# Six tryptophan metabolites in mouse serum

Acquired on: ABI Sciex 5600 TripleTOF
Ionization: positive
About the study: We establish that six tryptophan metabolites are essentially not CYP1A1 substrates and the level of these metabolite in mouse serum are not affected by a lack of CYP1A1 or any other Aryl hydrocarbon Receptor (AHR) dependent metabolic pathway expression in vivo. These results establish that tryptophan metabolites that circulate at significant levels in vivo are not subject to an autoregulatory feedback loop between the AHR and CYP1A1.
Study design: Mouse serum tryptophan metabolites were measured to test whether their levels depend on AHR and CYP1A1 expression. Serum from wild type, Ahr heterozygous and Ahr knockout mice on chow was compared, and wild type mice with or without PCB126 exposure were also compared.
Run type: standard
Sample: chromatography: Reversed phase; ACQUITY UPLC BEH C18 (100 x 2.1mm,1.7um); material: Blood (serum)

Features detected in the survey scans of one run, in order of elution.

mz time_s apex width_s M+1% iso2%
351.9391 81 2.5e2 14 - -
180.9444 81 2.5e2 19 - -
263.9339 81 2.1e2 19 - -
297.9125 81 1.8e2 12 - -
312.8764 81 1.8e2 19 - -
168.9167 81 1.7e2 19 - -
136.9546 81 1.5e2 19 - -
176.9515 81 1.4e2 21 - -
281.9010 81 1.2e2 31 - -
170.9140 81 9.5e1 19 - -
178.1235 81 9.4e1 43 - -
106.9997 81 6.9e1 14 - -
132.9620 81 6.1e1 31 - -
61.0101 83 8.1e2 21 - -
133.9476 83 2.9e2 19 - -
230.9592 83 2.8e2 17 - -
241.9948 83 2.2e2 17 - -
340.8721 83 2.1e2 19 - -
295.8737 83 1.9e2 17 - -
140.9942 83 1.7e2 38 - -
221.9486 83 1.1e2 12 - -
118.9247 83 9.8e1 19 - -
183.9334 83 8.0e1 40 - -
197.9453 86 1.8e2 19 - -
283.8979 86 7.1e1 21 - -
330.8449 88 1.7e2 21 - -
285.8820 88 1.1e2 29 - -
304.8956 88 1.0e2 21 - -
79.5007 88 6.8e1 19 - -
101.9632 90 1.3e2 21 - -
287.1491 90 1.1e2 17 - -
295.8995 90 9.8e1 17 - -
107.9503 90 7.9e1 36 - -
210.9254 90 7.6e1 21 - -
315.1422 90 6.7e1 26 - -
176.9841 95 1.8e2 21 - -
234.9431 95 8.1e1 12 - -
239.2370 95 7.7e1 14 - -
145.0343 95 6.9e1 29 - -
69.0132 98 1.1e2 26 - -
161.0126 98 1.1e2 19 - -
95.0157 98 7.1e1 29 - -
245.0991 98 5.2e1 21 - -
213.9222 100 9.7e1 26 - -
219.8979 100 9.6e1 36 - -
135.9450 100 9.1e1 105 - -
310.8471 100 8.5e1 24 - -
141.9360 100 7.5e1 17 - -
395.2652 100 6.9e1 90 - -
123.0432 100 6.4e1 17 - -
313.1449 102 2.4e2 21 - -
211.0946 102 2.4e2 10 - -
156.0412 102 2.2e2 10 - -
100.9563 102 1.9e2 10 - -
249.1853 102 1.7e2 21 - -
241.8836 102 1.7e2 50 - -
138.9696 102 1.6e2 21 - -
453.7850 102 1.5e2 12 - -
137.0586 102 1.4e2 12 - -
75.0447 102 1.4e2 10 - -
336.1280 102 1.4e2 12 - -
272.8778 102 1.2e2 55 - -
136.9249 102 1.2e2 26 - -
287.8881 102 1.2e2 21 - -
115.0744 102 1.1e2 26 - -
196.9149 102 1.1e2 12 - -
115.9382 102 1.1e2 21 - -
459.2573 102 1.1e2 21 - -
128.0211 102 9.5e1 12 - -
100.9318 102 8.9e1 24 - -
408.7867 102 8.5e1 14 - -
279.8581 102 8.3e1 21 - -
281.0520 102 7.5e1 26 - -
113.0585 102 7.4e1 38 - -
153.1266 102 6.1e1 26 - -
66.0183 102 6.0e1 24 - -
145.9292 105 3.2e2 33 - -
68.9817 105 1.1e2 19 - -
153.0539 105 8.6e1 36 - -
371.2038 105 8.1e1 55 - -
239.0892 105 7.9e1 45 - -
217.8601 105 7.3e1 31 - -
214.9144 105 7.0e1 17 - -
445.2784 105 5.8e1 21 - -
257.2475 107 4.2e2 31 26 -
56.9420 107 1.9e2 26 - -
87.9238 107 1.1e2 48 - -
301.1415 107 6.8e1 29 - -
271.2630 107 6.7e1 29 - -
155.0681 107 6.6e1 26 - -
95.9735 107 6.5e1 36 - -
303.8529 107 4.1e1 17 - -
253.8370 109 1.2e2 38 - -
146.9365 109 6.1e1 26 - -
109.1005 109 4.8e1 52 - -
164.9201 109 3.4e1 26 - -
160.9640 112 9.2e1 21 - -
98.9835 112 8.9e1 57 - -
183.9645 112 6.5e1 10 - -
139.1115 112 6.1e1 33 - -
